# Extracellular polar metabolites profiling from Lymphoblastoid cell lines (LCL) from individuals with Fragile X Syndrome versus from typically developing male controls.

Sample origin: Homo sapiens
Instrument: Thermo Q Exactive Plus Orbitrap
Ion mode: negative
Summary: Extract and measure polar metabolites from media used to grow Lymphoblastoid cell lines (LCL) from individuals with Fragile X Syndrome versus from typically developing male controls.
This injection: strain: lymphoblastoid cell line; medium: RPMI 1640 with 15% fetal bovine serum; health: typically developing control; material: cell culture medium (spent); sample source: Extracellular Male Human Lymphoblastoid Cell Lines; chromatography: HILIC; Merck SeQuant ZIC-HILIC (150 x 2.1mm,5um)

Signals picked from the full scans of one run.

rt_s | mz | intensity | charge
440 | 107.035 | 2.5e6 | -
440 | 132.056 | 1.3e6 | -
440 | 131.035 | 8.5e5 | -
440 | 121.051 | 5.2e5 | -
441 | 134.894 | 4.2e7 | -
441 | 215.032 | 3.6e7 | 1
441 | 136.891 | 1.4e7 | -
441 | 135.894 | 5.0e6 | -
441 | 94.979 | 4.2e6 | -
441 | 179.055 | 3.4e6 | 1
441 | 367.105 | 3.2e6 | 1
441 | 132.899 | 2.3e6 | -
441 | 137.891 | 1.7e6 | -
441 | 173.092 | 6.6e5 | -
443 | 165.004 | 6.3e5 | -
443 | 342.912 | 5.9e5 | -
444 | 167.020 | 2.5e7 | 1
444 | 166.012 | 8.4e5 | 1
444 | 366.109 | 7.2e5 | -
444 | 210.786 | 5.3e5 | -
445 | 162.841 | 6.8e6 | -
445 | 128.891 | 1.3e6 | -
445 | 208.789 | 9.7e5 | -
445 | 206.791 | 7.3e5 | -
445 | 131.035 | 6.3e5 | -
445 | 209.787 | 6.2e5 | -
445 | 99.924 | 5.1e5 | -
447 | 165.040 | 2.2e6 | 1
447 | 283.030 | 1.6e6 | 1
448 | 138.874 | 5.0e5 | -
450 | 114.030 | 6.8e5 | -
450 | 129.892 | 5.0e5 | -
451 | 89.023 | 1.3e7 | -
451 | 78.917 | 2.5e6 | -
451 | 132.885 | 1.8e6 | -
451 | 232.924 | 5.9e5 | -
453 | 162.841 | 7.4e6 | -
453 | 157.036 | 6.9e6 | 1
453 | 285.046 | 2.7e6 | 1
453 | 180.859 | 8.2e5 | -
453 | 177.859 | 5.5e5 | -
453 | 286.912 | 5.4e5 | -
453 | 144.865 | 5.3e5 | -
453 | 174.860 | 4.9e5 | -
454 | 220.048 | 6.2e5 | -
454 | 178.858 | 5.2e5 | -
456 | 112.998 | 5.4e5 | -
456 | 284.049 | 6.0e5 | -
457 | 217.048 | 2.7e7 | 1
457 | 181.071 | 9.3e6 | 1
457 | 130.888 | 4.9e6 | 1
457 | 92.927 | 1.4e6 | -
457 | 94.924 | 1.2e6 | -
457 | 78.917 | 1.2e6 | -
457 | 118.040 | 8.2e5 | -
457 | 132.867 | 7.0e5 | -
457 | 207.068 | 5.2e5 | -
458 | 106.040 | 6.7e6 | -
458 | 96.968 | 4.9e6 | -
458 | 128.891 | 4.4e6 | -
458 | 98.966 | 1.9e6 | -
458 | 131.035 | 1.2e6 | -
458 | 99.924 | 9.9e5 | -
458 | 171.067 | 9.4e5 | -
458 | 157.051 | 9.0e5 | -
458 | 90.026 | 8.4e5 | -
458 | 130.040 | 7.4e5 | -
458 | 117.018 | 7.2e5 | -
458 | 133.051 | 6.6e5 | -
458 | 148.051 | 6.6e5 | -
458 | 120.056 | 6.5e5 | -
458 | 371.137 | 6.2e5 | 1
458 | 121.051 | 5.9e5 | -
458 | 186.078 | 5.2e5 | -
458 | 175.062 | 5.2e5 | -
460 | 164.838 | 8.5e6 | -
460 | 162.841 | 8.0e6 | -
460 | 165.836 | 6.9e6 | -
460 | 166.834 | 4.4e6 | -
460 | 167.833 | 2.3e6 | -
460 | 168.831 | 1.3e6 | -
460 | 247.040 | 6.8e5 | 1
460 | 155.910 | 5.5e5 | -
460 | 245.043 | 2.1e6 | -
461 | 163.839 | 6.7e6 | -
461 | 290.088 | 1.2e6 | 1
461 | 369.121 | 1.0e6 | 1
461 | 280.104 | 6.0e5 | -
462 | 275.054 | 5.9e5 | -
463 | 134.894 | 4.0e7 | -
463 | 135.894 | 4.6e6 | 1
463 | 200.806 | 1.5e6 | -
463 | 198.808 | 1.0e6 | -
463 | 202.803 | 6.9e5 | -
464 | 130.086 | 1.8e6 | -
464 | 153.868 | 1.6e6 | -
464 | 155.865 | 1.1e6 | -
466 | 76.969 | 1.1e6 | -
466 | 159.067 | 6.5e5 | -
467 | 119.034 | 6.4e5 | -
